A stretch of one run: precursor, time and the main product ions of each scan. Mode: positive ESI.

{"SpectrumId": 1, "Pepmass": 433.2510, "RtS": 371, "ions": [[93.074, 14], [109.102, 22], [112.111, 30], [112.122, 31], [120.085, 16], [123.082, 32], [139.117, 17], [145.100, 15], [147.122, 22], [212.133, 14], [263.135, 16], [291.154, 17], [345.210, 26], [352.152, 19], [352.246, 22], [375.172, 34], [392.211, 14], [393.189, 22], [397.263, 15], [415.178, 24], [415.259, 20], [415.294, 45], [416.206, 18], [416.231, 15], [416.270, 46], [416.317, 100], [417.227, 17]]}

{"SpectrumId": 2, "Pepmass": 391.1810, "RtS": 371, "ions": [[121.104, 44], [123.084, 100], [204.175, 40], [215.148, 40], [219.103, 63], [233.117, 45], [263.133, 50], [265.152, 39], [276.169, 33], [289.176, 51], [290.182, 41], [292.224, 47], [293.141, 41], [303.191, 38], [309.221, 53], [310.245, 35], [329.203, 51], [333.168, 96], [333.179, 37], [333.214, 39], [334.170, 35], [347.190, 37], [373.195, 87], [373.251, 50], [373.287, 33], [374.230, 42], [374.259, 50], [374.310, 64]]}

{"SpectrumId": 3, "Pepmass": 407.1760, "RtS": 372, "ions": [[112.112, 41], [135.115, 21], [137.104, 22], [177.095, 29], [212.207, 22], [221.127, 38], [247.151, 22], [263.125, 38], [279.152, 26], [279.165, 44], [305.211, 45], [319.184, 21], [319.198, 25], [320.236, 23], [326.223, 25], [345.208, 36], [347.157, 26], [347.189, 88], [349.168, 100], [349.197, 37], [363.210, 33], [366.196, 22], [371.219, 22], [389.192, 72], [389.229, 68], [389.266, 31], [390.257, 25], [390.293, 34]]}

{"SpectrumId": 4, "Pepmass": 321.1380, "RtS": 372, "ions": [[81.073, 6], [95.061, 32], [107.086, 15], [119.097, 7], [121.103, 9], [123.081, 13], [135.081, 7], [137.096, 12], [147.120, 8], [177.092, 6], [179.129, 8], [190.084, 9], [196.135, 7], [197.089, 8], [203.108, 8], [219.150, 10], [226.085, 9], [229.242, 7], [233.151, 8], [239.175, 13], [261.144, 7], [263.124, 20], [264.130, 10], [265.102, 7], [303.187, 8], [303.245, 100], [304.238, 6], [304.252, 7]]}

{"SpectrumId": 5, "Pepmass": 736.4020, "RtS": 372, "ions": [[348.136, 35], [401.240, 31], [420.268, 28], [497.213, 31], [505.301, 36], [508.725, 51], [510.253, 28], [512.255, 34], [559.309, 29], [573.343, 32], [587.331, 31], [588.805, 28], [613.808, 33], [626.357, 30], [647.333, 28], [651.714, 39], [654.655, 29], [676.140, 31], [691.226, 37], [692.340, 33], [718.394, 100], [718.423, 46], [719.371, 48], [719.457, 39], [720.364, 31], [733.279, 28]]}

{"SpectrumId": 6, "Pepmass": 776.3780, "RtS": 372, "ions": [[123.126, 11], [146.061, 23], [220.164, 10], [220.172, 8], [229.095, 9], [247.108, 100], [247.122, 19], [248.110, 8], [248.122, 11], [248.162, 15], [265.119, 16], [365.158, 8], [383.178, 12], [392.159, 9], [410.175, 59], [476.257, 10], [494.264, 8], [511.219, 73], [512.221, 15], [512.243, 9], [529.231, 89], [530.219, 10], [530.238, 25], [626.308, 11], [679.808, 8], [758.388, 14], [759.375, 12], [759.422, 12]]}

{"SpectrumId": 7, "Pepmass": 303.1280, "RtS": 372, "ions": [[119.091, 74], [121.099, 52], [133.109, 69], [145.093, 54], [148.117, 62], [148.980, 94], [149.107, 51], [152.125, 57], [157.102, 90], [173.132, 69], [175.128, 54], [176.114, 60], [179.115, 58], [181.054, 58], [181.099, 60], [187.113, 72], [203.176, 52], [215.087, 52], [221.089, 94], [226.165, 63], [240.143, 89], [243.153, 66], [257.175, 100], [258.181, 65], [258.219, 77], [260.233, 65], [285.231, 77], [303.130, 57]]}

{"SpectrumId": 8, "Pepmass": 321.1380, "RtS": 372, "ions": [[95.060, 24], [109.100, 12], [123.080, 15], [133.107, 12], [135.082, 24], [145.098, 14], [161.101, 13], [183.154, 12], [202.128, 11], [202.140, 10], [205.090, 20], [207.103, 11], [223.148, 11], [235.131, 10], [239.092, 10], [239.176, 13], [259.167, 13], [263.116, 12], [263.128, 27], [266.152, 23], [275.155, 12], [275.174, 22], [275.222, 13], [276.165, 15], [303.222, 11], [303.243, 100], [304.244, 24], [304.258, 11]]}

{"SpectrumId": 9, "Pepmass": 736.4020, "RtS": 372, "ions": [[117.108, 61], [133.095, 56], [271.117, 55], [416.287, 90], [443.199, 51], [478.743, 59], [495.189, 79], [501.254, 49], [531.269, 76], [538.162, 74], [542.339, 67], [545.990, 61], [549.249, 57], [573.811, 53], [607.360, 67], [619.384, 50], [626.358, 49], [657.384, 77], [661.332, 54], [664.267, 83], [698.744, 62], [717.330, 65], [718.476, 50], [719.297, 63], [719.440, 52], [721.054, 76], [728.406, 76], [729.412, 100]]}

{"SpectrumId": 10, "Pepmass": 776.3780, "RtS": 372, "ions": [[146.059, 26], [146.068, 14], [146.113, 9], [219.120, 9], [220.169, 12], [221.105, 9], [237.120, 14], [247.106, 100], [248.110, 27], [248.158, 9], [248.166, 23], [333.147, 16], [366.171, 17], [392.150, 10], [410.172, 36], [425.163, 12], [511.214, 29], [512.218, 20], [529.233, 57], [529.254, 17], [530.226, 16], [585.367, 12], [602.348, 10], [609.039, 16], [684.297, 10], [727.903, 12], [755.692, 13], [759.390, 9]]}

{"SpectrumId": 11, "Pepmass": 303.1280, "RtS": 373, "ions": [[95.055, 56], [95.088, 67], [109.074, 65], [113.064, 60], [121.065, 55], [125.102, 70], [133.036, 48], [138.062, 58], [138.074, 56], [146.098, 100], [150.122, 51], [157.104, 67], [161.100, 68], [164.083, 50], [176.146, 56], [188.116, 69], [189.091, 51], [190.160, 52], [203.146, 45], [204.107, 61], [207.133, 96], [214.155, 53], [221.163, 70], [222.118, 45], [222.155, 51], [267.165, 48], [276.126, 43], [283.150, 58]]}

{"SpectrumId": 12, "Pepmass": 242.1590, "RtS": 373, "ions": [[91.057, 11], [93.051, 4], [105.072, 5], [128.061, 5], [128.067, 3], [143.089, 3], [145.107, 3], [154.072, 3], [170.104, 5], [182.078, 3], [182.105, 3], [184.112, 24], [184.124, 3], [185.124, 22], [186.132, 6], [187.153, 3], [191.088, 5], [198.128, 11], [199.136, 100], [200.105, 4], [200.134, 5], [200.140, 13], [212.144, 22], [213.153, 25], [213.161, 9], [226.157, 17], [226.168, 8], [227.170, 76]]}

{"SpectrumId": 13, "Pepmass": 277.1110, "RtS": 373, "ions": [[80.060, 32], [105.068, 78], [107.087, 98], [109.068, 30], [109.103, 88], [119.089, 100], [123.082, 68], [129.072, 48], [131.091, 31], [133.100, 55], [134.066, 30], [136.092, 31], [137.111, 34], [145.105, 69], [146.103, 50], [147.116, 31], [149.060, 27], [154.084, 39], [157.103, 34], [159.123, 39], [162.105, 54], [163.113, 37], [171.130, 30], [178.099, 36], [180.060, 48], [201.048, 68], [204.151, 28], [263.171, 28]]}

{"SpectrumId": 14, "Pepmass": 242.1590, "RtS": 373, "ions": [[107.092, 5], [129.068, 4], [131.093, 4], [144.088, 4], [146.094, 5], [157.100, 6], [159.076, 6], [170.109, 4], [172.109, 4], [184.106, 5], [184.114, 16], [185.112, 7], [185.120, 5], [186.129, 6], [196.113, 4], [198.119, 6], [198.130, 11], [199.137, 100], [200.144, 13], [212.145, 28], [212.159, 7], [213.151, 28], [214.164, 14], [215.174, 4], [226.157, 19], [227.158, 11], [227.169, 37], [228.176, 25]]}

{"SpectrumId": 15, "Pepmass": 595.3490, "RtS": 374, "ions": [[112.116, 54], [113.117, 45], [128.114, 44], [163.114, 49], [201.134, 41], [267.164, 39], [281.195, 40], [284.148, 43], [295.157, 42], [307.199, 42], [320.166, 37], [339.170, 51], [342.140, 43], [342.709, 42], [369.183, 55], [380.187, 51], [382.728, 50], [393.308, 39], [416.288, 55], [445.307, 38], [449.241, 42], [495.276, 51], [535.284, 57], [552.388, 82], [577.343, 50], [577.388, 100], [578.252, 60], [578.424, 48]]}

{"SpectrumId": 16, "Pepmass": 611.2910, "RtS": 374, "ions": [[120.082, 34], [121.083, 2], [146.060, 14], [177.104, 3], [182.154, 12], [210.149, 41], [211.151, 4], [221.093, 100], [222.098, 6], [329.222, 6], [355.211, 3], [430.233, 6]]}

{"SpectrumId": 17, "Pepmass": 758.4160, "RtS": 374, "ions": [[207.069, 1], [588.840, 1], [741.424, 1], [750.340, 1], [750.406, 1], [758.427, 100]]}

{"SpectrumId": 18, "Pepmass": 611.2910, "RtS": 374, "ions": [[103.058, 4], [112.112, 4], [120.081, 34], [121.085, 3], [137.115, 3], [146.060, 15], [164.073, 4], [177.102, 3], [182.153, 10], [182.160, 3], [203.075, 2], [210.150, 37], [211.150, 4], [211.164, 2], [221.092, 100], [222.096, 5], [222.105, 5], [282.117, 2], [329.223, 8], [329.234, 3], [355.176, 2], [355.209, 7], [500.322, 4], [513.228, 3], [593.350, 2], [594.375, 2], [594.413, 3], [611.295, 21]]}

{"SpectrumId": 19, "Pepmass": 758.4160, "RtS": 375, "ions": [[757.904, 1], [758.347, 1], [758.424, 100], [758.512, 1], [758.551, 1]]}

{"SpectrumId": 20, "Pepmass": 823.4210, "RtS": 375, "ions": [[274.117, 7], [393.179, 4], [411.195, 4], [437.179, 5], [556.239, 100], [557.243, 23], [806.422, 2], [823.414, 13]]}

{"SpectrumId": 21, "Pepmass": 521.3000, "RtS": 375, "ions": [[97.068, 7], [112.112, 30], [123.083, 8], [137.097, 6], [163.116, 6], [167.111, 7], [182.099, 7], [195.105, 12], [196.182, 7], [240.170, 7], [281.151, 11], [321.207, 6], [352.239, 6], [363.180, 8], [366.128, 7], [386.737, 8], [410.245, 7], [441.313, 7], [463.247, 10], [466.753, 10], [485.355, 11], [503.264, 9], [503.312, 10], [503.365, 13], [504.247, 8], [504.343, 9], [504.385, 7], [521.295, 100]]}

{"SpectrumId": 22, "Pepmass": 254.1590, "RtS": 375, "ions": [[131.090, 9], [144.083, 7], [157.098, 6], [164.153, 6], [170.099, 7], [171.102, 9], [171.115, 9], [182.093, 7], [184.109, 25], [184.120, 13], [196.104, 7], [196.114, 14], [197.114, 11], [198.126, 13], [199.135, 7], [210.130, 46], [211.128, 19], [211.145, 11], [212.138, 8], [224.143, 100], [225.145, 33], [225.155, 15], [226.154, 11], [227.144, 7], [238.157, 13], [238.168, 23], [239.164, 54], [252.118, 7]]}

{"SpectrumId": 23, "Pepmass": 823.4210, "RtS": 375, "ions": [[146.061, 2], [274.122, 11], [393.178, 4], [411.181, 2], [411.193, 3], [437.184, 8], [538.233, 4], [556.241, 100], [557.244, 19], [805.422, 6], [806.417, 4]]}

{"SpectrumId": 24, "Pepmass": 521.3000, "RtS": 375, "ions": [[112.115, 100], [115.079, 56], [123.081, 100], [181.092, 37], [184.131, 46], [190.125, 40], [193.125, 40], [219.140, 54], [236.134, 51], [267.120, 42], [280.160, 50], [310.172, 42], [318.152, 56], [319.191, 39], [381.070, 63], [383.257, 43], [388.214, 89], [393.294, 44], [433.263, 87], [440.246, 60], [458.262, 41], [461.212, 46], [463.267, 60], [503.263, 57], [503.315, 50], [504.293, 95], [504.338, 54], [504.377, 47]]}

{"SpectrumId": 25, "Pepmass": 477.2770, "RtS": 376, "ions": [[112.108, 28], [112.116, 56], [123.059, 38], [139.081, 31], [147.117, 32], [189.137, 41], [202.169, 26], [203.117, 26], [214.168, 24], [235.155, 29], [250.114, 29], [261.156, 35], [329.238, 35], [366.233, 100], [388.210, 38], [390.198, 40], [398.198, 24], [417.232, 28], [417.309, 27], [419.209, 34], [419.314, 25], [428.249, 38], [459.245, 47], [459.293, 32], [460.228, 38], [460.276, 39], [460.317, 63], [460.340, 65]]}

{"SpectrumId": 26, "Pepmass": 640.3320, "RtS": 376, "ions": [[112.113, 2], [120.896, 2], [154.093, 2], [177.124, 2], [184.075, 100], [185.081, 5], [199.084, 3], [235.130, 2], [282.201, 2], [327.206, 3], [353.174, 2], [476.251, 2], [512.325, 2], [530.296, 4], [531.316, 3], [579.312, 2], [580.433, 3], [581.897, 3], [622.299, 2], [622.344, 7], [622.378, 8], [623.346, 2], [623.372, 4], [623.402, 3], [635.625, 3], [640.340, 42]]}

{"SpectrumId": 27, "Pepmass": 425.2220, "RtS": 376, "ions": [[107.089, 16], [112.114, 82], [113.113, 18], [123.078, 23], [135.128, 17], [142.121, 29], [199.109, 22], [212.130, 13], [237.114, 16], [249.145, 13], [253.153, 16], [255.137, 14], [267.122, 19], [267.158, 13], [278.231, 13], [284.702, 19], [295.148, 21], [296.186, 15], [314.243, 14], [343.207, 22], [367.184, 14], [379.150, 14], [407.246, 37], [407.280, 14], [408.255, 24], [408.299, 18], [408.330, 15], [425.228, 100]]}

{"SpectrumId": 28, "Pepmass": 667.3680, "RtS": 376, "ions": [[109.064, 74], [112.112, 64], [177.101, 48], [331.198, 71], [338.171, 41], [382.226, 46], [390.192, 36], [408.722, 56], [418.301, 39], [424.344, 44], [465.172, 35], [477.751, 60], [508.257, 37], [523.314, 42], [540.277, 100], [579.776, 56], [586.315, 45], [593.351, 42], [603.768, 37], [613.672, 37], [637.416, 45], [649.310, 47], [649.391, 60], [650.305, 48], [650.323, 39], [650.365, 47], [650.444, 84], [650.907, 53]]}

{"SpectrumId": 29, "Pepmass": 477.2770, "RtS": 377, "ions": [[109.069, 27], [112.117, 100], [123.080, 50], [125.117, 37], [152.045, 33], [195.097, 27], [207.068, 26], [256.209, 36], [307.224, 40], [331.193, 32], [334.157, 31], [335.201, 29], [335.237, 34], [360.189, 27], [361.203, 31], [366.230, 93], [375.219, 35], [389.231, 37], [395.235, 44], [413.255, 34], [415.244, 55], [459.220, 28], [459.281, 53], [459.322, 96], [460.264, 62], [460.280, 36], [460.299, 26], [460.331, 84]]}

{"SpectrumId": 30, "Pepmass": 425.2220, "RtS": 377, "ions": [[100.110, 22], [107.083, 17], [112.112, 60], [112.120, 61], [113.115, 23], [123.079, 31], [135.086, 15], [142.122, 65], [176.149, 20], [240.197, 15], [255.164, 18], [263.181, 21], [276.178, 14], [305.252, 18], [314.233, 100], [314.252, 17], [326.235, 15], [343.219, 15], [344.226, 19], [349.165, 15], [363.216, 23], [363.256, 16], [365.202, 17], [407.241, 25], [407.276, 31], [408.258, 17], [408.312, 18], [408.343, 16]]}

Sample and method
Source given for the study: cover crops
Preparation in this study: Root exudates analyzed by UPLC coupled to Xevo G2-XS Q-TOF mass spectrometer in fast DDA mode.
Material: root exudate
Dataset: CoverCrop RootExudates LCMS/MS DDA
